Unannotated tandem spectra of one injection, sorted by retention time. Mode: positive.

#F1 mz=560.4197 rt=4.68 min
peakList = [(560.4252, 999), (88.1132, 198), (165.0909, 115), (429.3701, 73), (165.1045, 41), (542.4664, 39), (201.1271, 24)]

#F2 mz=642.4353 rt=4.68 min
peakList = [(625.3224, 999), (625.4080, 229), (642.4337, 94), (505.3524, 87), (512.1982, 76), (513.1890, 72), (569.2667, 59), (385.3008, 56), (119.0854, 47), (513.2223, 40)]

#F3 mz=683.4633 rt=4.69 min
peakList = [(623.3181, 999), (622.3140, 159), (511.1876, 152), (567.2534, 132), (510.1896, 95), (566.2552, 60), (683.4644, 50), (454.1229, 34), (509.1871, 34), (455.1272, 33)]

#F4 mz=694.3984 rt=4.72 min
peakList = [(694.3972, 999), (621.3111, 781), (579.5372, 130), (509.1856, 99), (74.0979, 97), (565.2482, 69), (453.1248, 29)]

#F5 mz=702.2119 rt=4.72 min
peakList = [(702.2141, 999), (355.0695, 588), (371.1019, 558), (429.0880, 428), (445.1184, 339), (341.0193, 305), (281.0521, 178), (667.1804, 143), (223.0634, 135), (644.2980, 129)]

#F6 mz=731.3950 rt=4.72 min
peakList = [(731.3900, 999), (713.4907, 733), (111.0921, 457), (184.0728, 137), (643.2883, 61), (111.0581, 50), (696.5671, 38), (301.1180, 34), (673.5265, 33), (568.4631, 31)]

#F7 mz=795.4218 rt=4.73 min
peakList = [(175.1191, 999), (795.4251, 642), (735.2499, 125), (736.4697, 99), (612.4824, 64), (184.0704, 50), (622.3051, 37), (736.4311, 36)]

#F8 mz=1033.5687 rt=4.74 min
peakList = [(1033.5673, 999), (643.2910, 722), (413.2643, 406)]

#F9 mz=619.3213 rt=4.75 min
peakList = [(619.2887, 999), (619.4859, 755), (619.3795, 204), (619.4442, 163), (619.1477, 163), (619.1758, 82), (619.5331, 41)]

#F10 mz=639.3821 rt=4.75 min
peakList = [(622.3121, 999), (566.2499, 367), (510.1879, 264), (509.1847, 175), (454.1270, 106), (565.2471, 103), (336.1810, 100), (335.1773, 83), (453.1227, 80), (621.3099, 79)]

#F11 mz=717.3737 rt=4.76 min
peakList = [(717.3737, 999), (184.0730, 597), (97.0762, 346), (699.5718, 133), (699.5446, 112), (643.2835, 103), (698.5616, 74), (519.4957, 72), (644.2924, 45), (622.3019, 35)]

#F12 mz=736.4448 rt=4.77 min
peakList = [(736.4421, 999), (116.1437, 336), (623.3090, 125), (621.3098, 76), (719.5087, 50), (184.0737, 36), (622.3121, 33), (116.0279, 28), (676.4137, 23), (439.2625, 19)]

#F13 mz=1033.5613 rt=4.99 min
peakList = [(1033.5662, 999), (643.2920, 452), (413.2647, 294)]

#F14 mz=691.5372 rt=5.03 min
peakList = [(413.2665, 999), (691.5347, 352), (301.1407, 301), (184.0726, 95)]

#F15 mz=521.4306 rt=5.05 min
peakList = [(521.4293, 999), (59.0626, 111), (88.1127, 47), (504.4648, 14), (504.3338, 12), (130.0973, 12), (445.3811, 12), (485.3925, 10), (504.3025, 9), (102.1309, 9)]

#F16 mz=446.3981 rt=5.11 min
peakList = [(428.3895, 999), (429.3689, 343), (165.0914, 307), (308.2939, 101), (289.2900, 83), (411.3097, 72), (290.2897, 71), (139.0739, 65), (428.3505, 59), (418.3757, 54)]

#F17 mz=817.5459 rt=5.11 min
peakList = [(817.5494, 999), (688.3925, 639), (632.3361, 206), (576.2702, 140), (744.4532, 140), (219.1727, 94), (800.5242, 65), (163.1111, 45), (470.2193, 22), (582.3675, 20)]

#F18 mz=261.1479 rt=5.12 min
peakList = [(261.1451, 999), (98.9752, 904), (201.0735, 455), (158.9924, 404), (160.0450, 270), (99.9786, 214), (226.1468, 161), (160.0299, 135), (121.1073, 118), (119.0842, 117)]

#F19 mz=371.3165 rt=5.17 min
peakList = [(371.3114, 999), (129.0549, 984), (59.0625, 655), (241.1869, 429), (259.1897, 367), (355.0667, 347), (111.0450, 300), (354.3566, 217), (101.0642, 205), (353.3393, 202)]

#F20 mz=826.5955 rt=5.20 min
peakList = [(826.5868, 999), (808.5831, 725), (184.0724, 140), (767.4991, 24)]

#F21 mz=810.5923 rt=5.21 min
peakList = [(810.5908, 999), (792.5890, 288), (184.0718, 112), (752.5153, 93), (750.4584, 25), (669.5255, 24), (751.5205, 17), (625.5206, 16), (697.5327, 12)]

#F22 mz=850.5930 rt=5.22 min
peakList = [(850.5942, 999), (832.5828, 700), (676.5457, 173), (184.0728, 156), (675.5397, 39), (791.5034, 25)]

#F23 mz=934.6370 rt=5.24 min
peakList = [(934.6362, 999), (749.4243, 208), (693.3607, 125), (637.2994, 90), (527.2980, 81), (731.4162, 77), (581.2348, 61), (471.2358, 56), (805.4824, 55), (675.3478, 53)]

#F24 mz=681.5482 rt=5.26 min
peakList = [(681.5468, 999), (622.4672, 426), (498.4803, 109), (621.3139, 88), (509.1785, 32), (664.4462, 28), (565.2504, 25), (679.3829, 16)]

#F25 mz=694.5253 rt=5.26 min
peakList = [(579.5309, 999), (664.9742, 253), (474.4576, 202), (492.4776, 193), (654.4130, 89), (448.7772, 81), (692.2924, 53), (280.2636, 46)]

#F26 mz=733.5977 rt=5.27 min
peakList = [(675.5409, 999), (184.0725, 275)]

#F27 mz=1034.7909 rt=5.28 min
peakList = [(697.5194, 999), (1034.7909, 775), (698.5247, 157), (638.4520, 105), (644.3030, 36)]

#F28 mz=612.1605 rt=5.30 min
peakList = [(612.1635, 999), (281.0512, 957), (355.0699, 903), (297.0825, 624), (595.1396, 300), (223.0628, 281), (207.0317, 144), (299.0608, 109), (373.0808, 92), (371.1031, 70)]

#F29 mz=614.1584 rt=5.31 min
peakList = [(614.1593, 999), (357.0673, 382), (281.0518, 320), (283.0490, 272), (299.0795, 240), (355.0705, 228), (597.1366, 207), (297.0805, 185), (356.0690, 147), (282.0542, 126)]

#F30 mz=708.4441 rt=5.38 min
peakList = [(708.4413, 999), (649.4979, 219), (525.5041, 128), (88.1127, 108), (621.3456, 85), (648.4958, 26), (524.5011, 23), (501.4904, 19), (495.4933, 18), (280.2663, 12)]

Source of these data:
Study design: Aedes albopictus were reared under short-day (diapause-inducing) or long-day (diapause-averting) photoperiod. Eggs were snap-frozen 11 days after oviposition. The study compares metabolomic and lipidomic profiles of diapausing and non-diapausing eggs.
Material: pooled human plasma standard
Run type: standard
Method: QTOF positive mode
Data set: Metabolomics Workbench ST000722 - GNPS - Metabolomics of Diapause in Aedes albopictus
